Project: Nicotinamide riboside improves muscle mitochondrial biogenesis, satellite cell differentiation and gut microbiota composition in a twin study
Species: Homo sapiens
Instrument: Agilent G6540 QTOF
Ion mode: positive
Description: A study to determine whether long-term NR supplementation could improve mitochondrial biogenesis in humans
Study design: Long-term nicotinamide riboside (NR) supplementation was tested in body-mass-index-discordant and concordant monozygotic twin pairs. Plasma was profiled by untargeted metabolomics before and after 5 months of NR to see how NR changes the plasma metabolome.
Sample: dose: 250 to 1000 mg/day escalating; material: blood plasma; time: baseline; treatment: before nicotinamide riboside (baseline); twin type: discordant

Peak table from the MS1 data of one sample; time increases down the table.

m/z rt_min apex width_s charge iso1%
385.351 11.45 7.8e2 7 - -
272.259 11.45 5.2e2 6 - -
149.023 11.45 3.9e2 9 - -
422.347 11.46 6.6e2 9 - -
289.292 11.46 5.2e2 16 - -
182.136 11.46 5.1e2 7 - -
165.112 11.46 4.5e2 6 - -
283.176 11.46 4.0e2 8 - -
243.207 11.47 8.2e2 16 - -
354.336 11.47 7.2e2 64 - -
294.209 11.47 4.8e2 9 - -
563.471 11.47 4.3e2 6 - -
156.138 11.48 7.3e2 7 - -
279.160 11.48 5.0e2 10 - -
295.227 11.48 4.1e2 3 - -
328.213 11.48 3.9e2 6 - -
334.309 11.49 6.8e2 20 - -
172.171 11.49 5.9e2 3 - -
498.424 11.49 5.1e2 4 - -
394.165 11.50 9.1e2 27 - -
337.326 11.50 8.7e2 40 - -
242.223 11.50 7.2e2 7 - -
164.143 11.50 7.0e2 10 - -
153.138 11.50 5.4e2 16 - -
211.171 11.50 4.3e2 7 - -
138.104 11.51 6.7e2 4 - -
230.177 11.51 5.1e2 7 - -
396.332 11.52 5.3e2 6 - -
166.123 11.52 5.2e2 12 - -
454.371 11.52 4.8e2 12 - -
147.056 11.52 4.5e2 12 - -
350.290 11.52 3.8e2 4 - -
229.198 11.53 1.1e3 43 - -
214.181 11.53 8.9e2 15 - -
225.125 11.53 6.2e2 16 - -
111.056 11.53 6.1e2 7 - -
226.123 11.53 5.5e2 8 - -
155.116 11.53 4.6e2 8 - -
199.182 11.53 4.4e2 9 - -
126.111 11.53 4.3e2 11 - -
453.344 11.53 3.8e2 7 - -
208.135 11.53 3.8e2 13 - -
429.342 11.54 8.1e2 18 - -
123.055 11.54 6.4e2 7 - -
396.358 11.54 5.0e2 7 - -
277.198 11.55 8.0e2 6 - -
306.279 11.55 7.1e2 10 - -
367.375 11.55 5.7e2 24 - -
343.297 11.55 4.9e2 12 - -
228.161 11.55 4.6e2 6 - -
425.369 11.56 8.3e2 5 - -
149.023 11.56 6.4e2 9 - -
152.070 11.56 4.0e2 8 - -
432.279 11.56 4.0e2 4 - -
325.202 11.57 7.7e2 24 - -
300.201 11.57 6.6e2 21 - -
440.358 11.57 5.9e2 5 - -
114.055 11.57 5.4e2 16 - -
538.538 11.58 7.9e2 45 - -
200.199 11.58 4.2e2 15 - -
193.143 11.59 8.9e2 9 - -
266.223 11.59 8.5e2 16 - -
198.159 11.59 6.0e2 8 - -
364.307 11.59 5.4e2 8 - -
230.174 11.59 4.9e2 6 - -
421.351 11.59 4.0e2 24 - -
163.131 11.59 3.7e2 19 - -
169.087 11.60 4.5e2 6 - -
213.197 11.61 7.2e2 10 - -
289.292 11.61 7.1e2 7 - -
251.182 11.61 5.8e2 13 - -
542.441 11.61 5.2e2 5 - -
235.135 11.61 4.1e2 4 - -
369.346 11.61 3.9e2 9 - -
363.310 11.62 1.0e3 18 - -
688.519 11.62 6.9e2 22 - -
410.347 11.62 6.0e2 4 - -
312.161 11.62 5.3e2 18 - -
145.075 11.62 4.8e2 7 - -
133.104 11.62 4.7e2 14 - -
716.548 11.62 4.0e2 24 - -
128.107 11.62 3.8e2 7 - -
279.158 11.63 7.8e2 8 - -
408.329 11.63 6.0e2 9 - -
133.076 11.63 6.0e2 7 - -
92.933 11.63 5.9e2 27 - -
112.039 11.64 7.1e2 5 - -
566.570 11.64 5.2e2 12 - -
676.679 11.64 5.1e2 15 - -
209.202 11.64 4.5e2 7 - -
200.129 11.64 4.1e2 6 - -
356.080 11.64 3.9e2 9 - -
240.197 11.65 4.6e2 5 - -
141.066 11.65 3.8e2 5 - -
280.238 11.66 7.7e2 10 - -
585.476 11.66 7.5e2 34 - -
178.122 11.66 4.6e2 21 - -
147.092 11.66 4.6e2 20 - -
542.428 11.66 4.0e2 4 - -
344.229 11.66 3.9e2 2 - -
283.175 11.67 6.3e2 10 - -
164.144 11.67 5.3e2 6 - -
297.245 11.67 5.1e2 9 - -
256.176 11.67 4.6e2 11 - -
601.470 11.68 8.0e2 8 - -
172.133 11.68 4.5e2 46 - -
213.140 11.69 8.8e2 4 - -
216.196 11.69 5.0e2 43 - -
183.105 11.69 5.0e2 6 - -
228.153 11.69 4.1e2 6 - -
157.133 11.70 8.1e2 18 - -
218.075 11.70 7.9e2 7 - -
111.091 11.70 5.3e2 6 - -
230.176 11.70 4.8e2 4 - -
283.282 11.71 4.7e2 13 - -
440.379 11.72 6.5e2 10 - -
294.206 11.72 4.6e2 5 - -
167.152 11.72 4.3e2 8 - -
703.540 11.72 3.8e2 9 - -
139.050 11.73 8.6e2 18 - -
243.135 11.73 8.1e2 20 - -
199.180 11.73 6.4e2 23 - -
288.255 11.73 4.3e2 4 - -
566.570 11.73 4.2e2 22 - -
466.375 11.73 3.8e2 22 - -
195.148 11.74 1.4e3 54 - -
425.364 11.74 1.2e3 5 - -
107.070 11.74 6.3e2 4 - -
344.231 11.74 4.7e2 5 - -
170.154 11.74 4.4e2 7 - -
349.295 11.74 4.3e2 19 - -
333.300 11.75 1.0e3 54 - -
213.143 11.75 6.8e2 7 - -
176.143 11.75 6.7e2 6 - -
272.224 11.75 4.5e2 4 - -
508.544 11.75 4.3e2 22 - -
364.306 11.76 6.7e2 9 - -
350.291 11.76 5.2e2 6 - -
240.175 11.76 4.4e2 6 - -
235.131 11.77 5.7e2 6 - -
208.169 11.78 6.0e2 12 - -
218.078 11.78 5.1e2 9 - -
711.206 11.78 4.7e2 10 - -
369.348 11.78 4.2e2 20 - -
388.255 11.78 3.8e2 9 - -
145.076 11.79 7.5e2 14 - -
150.076 11.79 5.9e2 9 - -
126.110 11.79 4.5e2 12 - -
383.398 11.79 3.9e2 5 - -
198.158 11.80 4.8e2 4 - -
211.143 11.80 3.8e2 5 - -
225.191 11.80 3.8e2 6 - -
234.097 11.81 9.2e2 11 - -
147.055 11.81 5.0e2 31 - -
513.418 11.82 1.1e3 34 - -
498.402 11.82 6.3e2 20 - -
364.311 11.82 5.9e2 5 - -
74.096 11.82 5.6e2 7 - -
128.107 11.82 4.7e2 16 - -
169.088 11.82 4.3e2 11 - -
290.285 11.83 6.9e2 12 - -
224.129 11.83 6.8e2 10 - -
306.275 11.83 4.9e2 4 - -
410.349 11.83 4.7e2 11 - -
318.025 11.83 4.1e2 9 - -
300.201 11.84 6.3e2 4 - -
256.229 11.84 4.9e2 13 - -
356.079 11.84 4.2e2 10 - -
133.078 11.85 5.8e2 7 - -
167.154 11.85 5.5e2 18 - -
294.206 11.85 4.9e2 4 - -
280.241 11.85 3.8e2 2 - -
228.229 11.86 5.0e2 3 - -
223.988 11.86 4.8e2 4 - -
277.199 11.87 6.9e2 29 - -
196.149 11.87 5.5e2 7 - -
311.185 11.87 4.1e2 16 - -
213.196 11.88 7.7e2 11 - -
319.285 11.88 6.4e2 12 - -
283.281 11.88 6.1e2 2 - -
514.413 11.88 3.7e2 4 - -
235.132 11.89 5.8e2 4 - -
440.375 11.89 5.5e2 9 - -
149.023 11.89 5.1e2 9 - -
183.103 11.89 5.0e2 20 - -
123.054 11.89 4.4e2 15 - -
279.162 11.89 4.3e2 6 - -
484.390 11.89 4.2e2 4 - -
90.935 11.91 1.0e3 6 - -
341.132 11.91 5.5e2 7 - -
283.172 11.91 4.7e2 4 - -
382.336 11.91 4.2e2 4 - -
211.172 11.91 3.9e2 13 - -
211.144 11.92 6.0e2 12 - -
251.153 11.92 5.7e2 15 - -
111.055 11.92 5.6e2 9 - -
454.376 11.92 5.3e2 17 - -
152.101 11.92 4.5e2 10 - -
452.358 11.92 4.1e2 4 - -
429.341 11.93 6.0e2 9 - -
